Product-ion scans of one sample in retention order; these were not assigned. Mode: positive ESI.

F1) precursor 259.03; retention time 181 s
m/e|Intensity
95.90|6
115.88|3
122.78|100
143.97|39
190.86|97
196.02|6
213.05|5
240.09|7
241.10|25
242.14|6

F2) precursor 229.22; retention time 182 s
m/e|Intensity
69.96|9
113.93|100
115.86|38
138.97|9
166.05|74
183.01|7
184.15|14
185.02|9
211.07|76
212.12|58

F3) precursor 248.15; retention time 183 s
m/e|Intensity
85.96|5
97.91|3
103.86|3
116.01|4
128.08|2
163.99|4
182.03|44
194.09|14
212.16|17
230.08|100

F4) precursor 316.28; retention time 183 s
m/e|Intensity
151.02|28
177.99|90
179.01|26
196.11|25
220.06|39
227.13|20
250.15|21
262.05|24
280.18|94
298.29|100

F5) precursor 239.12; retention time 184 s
m/e|Intensity
149.03|100
178.24|18
179.99|31
190.06|16
196.95|23
204.08|74
211.25|20
220.25|40
221.16|60
222.08|43

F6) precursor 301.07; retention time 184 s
m/e|Intensity
168.00|14
186.11|91
211.14|12
237.99|46
241.25|13
256.17|17
265.18|10
282.13|21
283.14|100
284.14|30

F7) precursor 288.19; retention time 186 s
m/e|Intensity
107.95|14
125.96|17
168.10|54
198.99|6
228.06|9
234.18|6
240.24|9
252.15|98
256.23|11
270.09|100

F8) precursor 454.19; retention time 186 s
m/e|Intensity
174.89|12
274.15|54
292.21|94
307.14|16
315.11|12
337.38|13
407.38|26
418.19|22
435.33|30
436.39|100

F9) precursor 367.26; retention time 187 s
m/e|Intensity
164.06|96
179.16|16
180.99|100
206.19|14
260.05|48
277.22|23
281.15|18
348.57|16
349.39|54
350.23|76

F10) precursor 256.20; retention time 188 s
m/e|Intensity
112.05|7
150.06|7
152.11|5
164.11|22
166.08|5
177.99|10
208.21|6
220.26|12
228.12|6
238.08|100

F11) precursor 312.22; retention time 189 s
m/e|Intensity
150.03|12
191.94|56
209.10|9
221.14|12
226.75|18
256.23|9
274.95|10
282.30|14
294.02|100
295.18|26

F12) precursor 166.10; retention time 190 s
m/e|Intensity
69.89|5
120.00|4
122.88|4
131.11|8
133.95|5
136.96|32
137.94|19
147.94|10
148.97|100
165.95|9

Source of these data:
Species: Actaea racemosa
Acquired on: LTQ XL
Preparation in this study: Plant material and supplements extracted; some extracts fractionated by water-methanol steps; analysed by LC-MS/MS on an LTQ XL.
Material: commercial supplement
Dataset: Analysis of botanicals and botanical supplements by LC-MS/MS-based molecular networking: approaches for annotating plant metabolites and authentication
